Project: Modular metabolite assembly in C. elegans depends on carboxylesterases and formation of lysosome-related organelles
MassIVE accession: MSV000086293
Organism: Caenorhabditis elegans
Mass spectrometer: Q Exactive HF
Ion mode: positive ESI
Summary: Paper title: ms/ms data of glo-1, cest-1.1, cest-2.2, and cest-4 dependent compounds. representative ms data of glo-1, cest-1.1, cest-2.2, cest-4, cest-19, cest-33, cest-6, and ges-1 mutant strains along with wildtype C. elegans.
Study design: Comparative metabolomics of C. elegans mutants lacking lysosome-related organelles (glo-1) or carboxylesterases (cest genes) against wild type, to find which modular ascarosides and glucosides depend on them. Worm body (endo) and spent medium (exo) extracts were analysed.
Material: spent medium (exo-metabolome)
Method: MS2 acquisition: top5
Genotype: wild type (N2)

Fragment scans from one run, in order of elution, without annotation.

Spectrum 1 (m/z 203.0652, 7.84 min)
m/e | Abund [%]
---: | ---:
86.0969 | 6
161.0556 | 5
196.7691 | 4
198.0166 | 4
203.0655 | 100

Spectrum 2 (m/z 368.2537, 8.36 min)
m/e | Abund [%]
---: | ---:
70.0661 | 9
84.0814 | 5
86.0971 | 12
92.0371 | 5
133.0125 | 5
145.8252 | 4
167.8065 | 5
265.1791 | 6
283.1660 | 14
307.2031 | 13
368.2484 | 100

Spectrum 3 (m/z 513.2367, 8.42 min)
m/e | Abund [%]
---: | ---:
56.9655 | 3
112.9915 | 8
131.0013 | 4
187.0281 | 7
205.0387 | 7
211.0639 | 18
227.0592 | 4
229.0747 | 100
247.0854 | 38
267.0902 | 43
283.0843 | 3
285.1006 | 63
303.1106 | 3
323.1168 | 3
341.1269 | 73
359.1377 | 62

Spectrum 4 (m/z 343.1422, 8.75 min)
m/e | Abund [%]
---: | ---:
74.0255 | 6
84.0816 | 8
86.0972 | 15
100.0768 | 8
112.9919 | 28
131.0022 | 27
187.0271 | 43
195.0699 | 25
205.0393 | 33
213.0799 | 100
231.0902 | 74
243.0607 | 13
249.1012 | 14
269.1077 | 50
281.0751 | 16
297.0874 | 8
315.0817 | 17
343.1418 | 70

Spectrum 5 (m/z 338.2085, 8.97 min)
m/e | Abund [%]
---: | ---:
58.0659 | 100
62.0608 | 38
72.0812 | 2
84.0812 | 3
86.0969 | 8
95.0857 | 3
109.1017 | 2
122.0691 | 2
184.0732 | 3
211.0704 | 2
221.1283 | 3
226.1802 | 2
253.2283 | 2
266.2115 | 6

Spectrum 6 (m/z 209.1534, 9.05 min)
m/e | Abund [%]
---: | ---:
55.0548 | 6
67.0549 | 14
69.0706 | 11
79.0548 | 15
81.0704 | 38
83.0861 | 9
85.0653 | 7
93.0703 | 44
95.0859 | 58
107.0859 | 45
109.1014 | 23
121.0644 | 6
121.1013 | 29
131.0854 | 9
133.1011 | 10
135.0804 | 14
135.1169 | 11
139.1119 | 10
147.1171 | 9
149.0964 | 9
149.1326 | 100
153.0908 | 6
163.1480 | 21
167.1061 | 6
167.1427 | 6
173.1325 | 23
191.1430 | 33
209.1527 | 57

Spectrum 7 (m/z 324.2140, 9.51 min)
m/e | Abund [%]
---: | ---:
54.0782 | 4
61.0227 | 4
75.9363 | 3
86.0969 | 7
148.0828 | 4
264.2321 | 15
278.1190 | 6
301.0603 | 9
306.2926 | 5
324.2148 | 100

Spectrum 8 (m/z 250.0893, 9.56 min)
m/e | Abund [%]
---: | ---:
84.0812 | 8
128.0530 | 22
156.0477 | 100
250.0894 | 10

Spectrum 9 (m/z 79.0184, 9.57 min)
m/e | Abund [%]
---: | ---:
51.0237 | 5
53.0030 | 7
53.0394 | 31
56.9655 | 100
57.9355 | 5
58.5053 | 37
61.0114 | 22
62.0192 | 5
63.9984 | 64
67.5105 | 63
72.9380 | 2
74.9381 | 4
76.5157 | 30
77.0391 | 7
79.0218 | 77

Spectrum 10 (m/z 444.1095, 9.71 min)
m/e | Abund [%]
---: | ---:
69.0342 | 2
69.0705 | 3
98.9846 | 5
119.0858 | 6
182.0495 | 100
194.0495 | 57
250.1120 | 64
376.0468 | 14
388.0479 | 3
444.1106 | 23

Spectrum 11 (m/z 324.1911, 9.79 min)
m/e | Abund [%]
---: | ---:
62.0606 | 7
86.0967 | 3
137.0703 | 2
151.1228 | 5
159.9550 | 2
167.1182 | 3
178.0733 | 3
179.1178 | 84
207.1129 | 49
225.1238 | 2
278.1169 | 8
278.1852 | 3
294.1145 | 4
301.0576 | 3
306.2394 | 3
324.1906 | 100

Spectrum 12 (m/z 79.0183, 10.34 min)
m/e | Abund [%]
---: | ---:
51.0238 | 4
53.0030 | 5
53.0393 | 21
56.9655 | 100
57.9355 | 3
58.5053 | 40
61.0113 | 16
62.0191 | 5
63.9985 | 56
67.5106 | 60
72.9378 | 3
74.9383 | 3
76.5158 | 22
77.0392 | 5
79.0218 | 66

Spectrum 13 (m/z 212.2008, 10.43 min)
m/e | Abund [%]
---: | ---:
62.0607 | 9
72.0817 | 6
84.9793 | 6
86.0969 | 10
97.1014 | 6
105.1145 | 5
121.1016 | 6
144.0455 | 7
168.0816 | 16
182.1638 | 20
191.1684 | 5
193.1754 | 7
212.2009 | 100

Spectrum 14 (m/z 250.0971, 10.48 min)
m/e | Abund [%]
---: | ---:
69.0707 | 5
86.0969 | 2
180.1564 | 2
181.0764 | 13
182.0493 | 24
194.0500 | 3
209.0711 | 7
227.0813 | 100

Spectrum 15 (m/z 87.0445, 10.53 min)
m/e | Abund [%]
---: | ---:
51.9075 | 1
53.0029 | 3
56.9656 | 1
59.0499 | 1
69.0705 | 28
72.9378 | 15
73.9386 | 1
74.9982 | 1
77.9993 | 2
87.0446 | 100

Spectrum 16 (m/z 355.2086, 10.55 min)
m/e | Abund [%]
---: | ---:
53.0752 | 5
62.0609 | 16
70.0656 | 6
73.0476 | 7
84.0815 | 8
86.0974 | 9
91.0581 | 7
114.0921 | 13
223.1084 | 6
225.1469 | 19
238.1019 | 7
247.2177 | 6
337.2542 | 9
355.2097 | 100

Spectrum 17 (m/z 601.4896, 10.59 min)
m/e | Abund [%]
---: | ---:
168.1379 | 19
170.1539 | 21
186.1488 | 100
355.2952 | 44
364.8407 | 2
371.2898 | 27

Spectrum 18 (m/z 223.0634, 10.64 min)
m/e | Abund [%]
---: | ---:
69.0705 | 27
73.0925 | 26
84.9603 | 33
95.0858 | 37
107.0855 | 34
190.1216 | 29
193.1703 | 54
207.0318 | 35
223.0639 | 100

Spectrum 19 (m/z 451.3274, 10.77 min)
m/e | Abund [%]
---: | ---:
61.0787 | 3
95.8927 | 4
117.0105 | 4
120.0446 | 100
121.0481 | 42
138.0553 | 13
139.0591 | 5
169.0856 | 32
170.0893 | 19
272.2462 | 4
333.9588 | 5
338.2437 | 26
367.2196 | 5
451.3272 | 90

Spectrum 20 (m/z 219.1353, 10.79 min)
m/e | Abund [%]
---: | ---:
68.9826 | 6
72.0813 | 6
92.0302 | 15
121.1019 | 23
157.1660 | 8
159.0557 | 17
178.1109 | 6
201.1274 | 8
201.1648 | 10
203.1444 | 12
219.1356 | 100

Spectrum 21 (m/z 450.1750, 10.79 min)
m/e | Abund [%]
---: | ---:
97.0287 | 3
120.0445 | 100
134.0604 | 2
138.0548 | 11
162.0548 | 3
169.0858 | 46
264.0862 | 2

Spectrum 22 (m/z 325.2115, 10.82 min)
m/e | Abund [%]
---: | ---:
53.9805 | 2
70.0657 | 3
71.0834 | 2
86.0969 | 5
93.0368 | 4
191.1176 | 39
203.0500 | 3
209.1283 | 3
219.1127 | 72
237.1226 | 16
239.1961 | 2
251.1130 | 5
251.1389 | 84
265.1918 | 3
279.1125 | 3
293.1859 | 100
293.2190 | 5
307.2375 | 5
325.2133 | 18

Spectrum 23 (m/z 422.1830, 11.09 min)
m/e | Abund [%]
---: | ---:
62.0608 | 3
245.1072 | 100
259.1228 | 4
260.1269 | 13
407.1604 | 34

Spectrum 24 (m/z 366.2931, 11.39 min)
m/e | Abund [%]
---: | ---:
86.0968 | 27
92.0303 | 7
224.2368 | 28
263.2484 | 8
281.2048 | 38
348.2990 | 11
366.2954 | 100

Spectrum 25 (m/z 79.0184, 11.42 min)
m/e | Abund [%]
---: | ---:
51.0239 | 5
53.0029 | 6
53.0394 | 33
54.3546 | 2
56.9656 | 100
57.9357 | 8
58.3628 | 3
58.5053 | 39
61.0114 | 20
62.0194 | 8
62.9906 | 3
63.9984 | 68
67.5105 | 60
68.0122 | 3
72.9379 | 4
74.9384 | 4
76.5157 | 20
77.0394 | 9
79.0218 | 88

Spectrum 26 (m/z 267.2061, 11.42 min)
m/e | Abund [%]
---: | ---:
225.1015 | 5
235.1803 | 75
249.2326 | 5
253.1909 | 100

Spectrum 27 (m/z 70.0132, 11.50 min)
m/e | Abund [%]
---: | ---:
56.9655 | 100
58.5053 | 37
67.5105 | 61

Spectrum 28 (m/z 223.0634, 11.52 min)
m/e | Abund [%]
---: | ---:
53.9694 | 31
58.0658 | 30
95.0859 | 50
107.0860 | 56
141.0244 | 37
165.1258 | 53
175.8170 | 45
207.0325 | 100
209.0118 | 62
223.0605 | 91

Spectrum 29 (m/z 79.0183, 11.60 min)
m/e | Abund [%]
---: | ---:
51.0237 | 3
53.0029 | 8
53.0394 | 25
56.9655 | 100
57.9355 | 4
58.5053 | 39
61.0114 | 17
62.0191 | 4
63.9985 | 62
67.5106 | 57
74.9383 | 5
76.5158 | 16
77.0390 | 5
79.0218 | 70

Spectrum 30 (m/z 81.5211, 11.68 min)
m/e | Abund [%]
---: | ---:
53.0031 | 5
53.0394 | 20
55.0550 | 2
56.9655 | 100
65.0393 | 4
66.0470 | 4
79.0548 | 79

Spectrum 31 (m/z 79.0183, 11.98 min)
m/e | Abund [%]
---: | ---:
51.0238 | 6
53.0029 | 6
53.0393 | 22
55.0186 | 2
56.9656 | 100
57.9354 | 4
58.5053 | 43
60.1707 | 3
61.0114 | 20
62.0192 | 7
63.9985 | 63
67.5106 | 55
74.9383 | 3
76.5158 | 15
77.0392 | 5
79.0218 | 73

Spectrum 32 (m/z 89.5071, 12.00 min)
m/e | Abund [%]
---: | ---:
55.9351 | 9
60.9583 | 6
65.9931 | 3
68.9528 | 6
71.9300 | 17
72.0815 | 4
72.9377 | 54
74.9983 | 7
77.9993 | 22
84.0038 | 3
87.0045 | 100

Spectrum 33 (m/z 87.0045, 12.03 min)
m/e | Abund [%]
---: | ---:
53.0030 | 8
56.9654 | 4
58.9617 | 5
59.9416 | 3
69.0705 | 100
70.0740 | 3
72.9378 | 42
77.9993 | 3
87.0045 | 14

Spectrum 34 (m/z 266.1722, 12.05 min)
m/e | Abund [%]
---: | ---:
55.9404 | 5
62.0611 | 10
69.0342 | 8
81.0345 | 5
83.0498 | 11
84.0531 | 6
86.0970 | 6
98.0970 | 5
119.0497 | 14
120.0532 | 15
129.0547 | 9
149.1082 | 7
178.1590 | 10
266.1718 | 100

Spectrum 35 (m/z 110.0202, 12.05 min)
m/e | Abund [%]
---: | ---:
67.0548 | 4
68.0582 | 4
72.9377 | 4
77.9993 | 32
82.0739 | 2
87.0046 | 100
90.9482 | 4
96.0097 | 10

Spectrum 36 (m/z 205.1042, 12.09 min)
m/e | Abund [%]
---: | ---:
75.0266 | 12
93.0371 | 8
177.0729 | 100
205.1044 | 73

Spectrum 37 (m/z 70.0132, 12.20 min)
m/e | Abund [%]
---: | ---:
56.9655 | 100
58.5053 | 41
67.5106 | 67

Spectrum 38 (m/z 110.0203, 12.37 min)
m/e | Abund [%]
---: | ---:
67.0549 | 3
68.0581 | 3
72.9377 | 4
77.9993 | 26
87.0045 | 100
90.9482 | 5
96.0098 | 7

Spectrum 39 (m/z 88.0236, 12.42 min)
m/e | Abund [%]
---: | ---:
56.9655 | 47
70.0657 | 100
70.0739 | 27
74.9381 | 24

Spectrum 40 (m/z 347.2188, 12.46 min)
m/e | Abund [%]
---: | ---:
72.0816 | 9
86.0971 | 20
95.8564 | 6
97.9652 | 6
102.0667 | 6
123.0811 | 6
221.7669 | 6
244.7285 | 7
262.2527 | 8
276.2677 | 9
347.2197 | 100

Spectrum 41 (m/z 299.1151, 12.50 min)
m/e | Abund [%]
---: | ---:
84.9604 | 18
101.0215 | 16
116.0426 | 18
281.0507 | 76
299.1138 | 100

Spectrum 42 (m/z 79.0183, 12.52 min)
m/e | Abund [%]
---: | ---:
51.0237 | 6
53.0029 | 9
53.0393 | 29
55.0186 | 2
56.9655 | 100
57.9356 | 4
58.5053 | 41
61.0113 | 20
62.0192 | 6
63.9984 | 67
67.5105 | 59
71.8284 | 2
74.9381 | 2
76.5157 | 31
77.0391 | 5
79.0218 | 75

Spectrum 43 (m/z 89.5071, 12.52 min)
m/e | Abund [%]
---: | ---:
55.9352 | 11
60.9584 | 5
62.9541 | 3
68.9527 | 5
71.9299 | 13
72.0810 | 4
72.9377 | 51
74.9982 | 12
77.9992 | 30
83.9928 | 3
87.0045 | 100

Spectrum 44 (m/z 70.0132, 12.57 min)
m/e | Abund [%]
---: | ---:
56.9655 | 100
58.5053 | 47
67.5106 | 64

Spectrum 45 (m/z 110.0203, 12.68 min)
m/e | Abund [%]
---: | ---:
67.0549 | 4
68.0583 | 3
72.9378 | 3
77.9993 | 30
87.0045 | 100
90.9482 | 4
96.0097 | 8

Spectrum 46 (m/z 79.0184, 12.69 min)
m/e | Abund [%]
---: | ---:
51.0237 | 7
53.0030 | 10
53.0394 | 37
56.9656 | 100
57.9355 | 3
58.5053 | 38
61.0114 | 21
62.0191 | 5
63.9984 | 64
67.5105 | 58
74.9381 | 4
76.5158 | 29
77.0393 | 6
79.0219 | 75

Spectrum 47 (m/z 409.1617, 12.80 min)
m/e | Abund [%]
---: | ---:
64.0825 | 4
75.9356 | 4
81.0946 | 5
86.0973 | 6
117.0461 | 4
316.0784 | 5
335.2364 | 6
382.2778 | 4
391.2963 | 14
409.1626 | 100

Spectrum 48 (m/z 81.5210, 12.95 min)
m/e | Abund [%]
---: | ---:
53.0029 | 2
53.0394 | 12
56.9655 | 100
65.0393 | 3
79.0548 | 64

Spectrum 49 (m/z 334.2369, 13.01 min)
m/e | Abund [%]
---: | ---:
57.0341 | 11
62.0607 | 100
67.0550 | 7
69.0702 | 6
81.0705 | 6
84.0813 | 7
91.0546 | 6
95.0862 | 9
105.0705 | 10
107.0861 | 6
118.9695 | 6
119.0857 | 7
131.0858 | 11
133.1012 | 14
135.1169 | 6
151.1116 | 12
159.1167 | 8
171.1166 | 11
173.1321 | 11
177.2037 | 6
201.1276 | 9
213.1646 | 10
316.2271 | 22
334.2349 | 77

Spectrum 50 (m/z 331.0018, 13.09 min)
m/e | Abund [%]
---: | ---:
98.9846 | 100
100.9890 | 2
132.0444 | 6
150.0551 | 7
174.9919 | 3
176.9894 | 5
257.1282 | 19
285.2328 | 7

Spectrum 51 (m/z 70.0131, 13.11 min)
m/e | Abund [%]
---: | ---:
56.9655 | 100
58.5053 | 44
67.5105 | 64
